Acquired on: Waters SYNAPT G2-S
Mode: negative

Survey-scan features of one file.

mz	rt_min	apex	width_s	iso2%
609.147	2.39	1.5e3	6	-
365.182	2.39	1.1e3	9	-
370.117	2.39	1.0e3	7	-
230.014	2.39	8.6e2	14	-
209.083	2.39	7.7e2	9	-
179.035	2.39	6.4e2	15	-
205.984	2.39	3.8e2	25	-
483.097	2.41	4.9e3	5	-
160.040	2.41	2.8e3	5	-
290.107	2.41	2.7e3	9	-
651.217	2.41	2.5e3	5	-
723.111	2.41	2.3e3	4	-
511.055	2.41	2.1e3	10	-
306.102	2.41	1.8e3	8	-
389.183	2.41	1.6e3	4	-
808.142	2.41	1.5e3	6	-
351.130	2.41	1.3e3	8	-
285.135	2.41	1.3e3	11	-
374.128	2.41	1.1e3	9	-
300.136	2.41	7.0e2	6	-
308.078	2.41	6.5e2	8	-
239.071	2.41	6.0e2	10	-
347.926	2.41	5.6e2	15	-
353.129	2.41	4.1e2	10	-
259.028	2.43	4.9e3	5	-
364.962	2.43	2.8e3	9	-
258.135	2.43	2.0e3	3	-
252.091	2.43	1.9e3	6	-
513.129	2.43	1.7e3	3	-
628.171	2.43	1.3e3	6	-
424.165	2.43	1.1e3	5	-
199.097	2.43	9.9e2	7	-
261.134	2.43	7.4e2	8	-
368.014	2.43	5.5e2	12	-
309.102	2.43	5.2e2	9	-
515.148	2.43	4.4e2	9	-
332.955	2.43	4.1e2	4	-
196.007	2.43	4.0e2	6	-
565.121	2.45	5.0e3	5	-
415.162	2.45	4.9e3	6	-
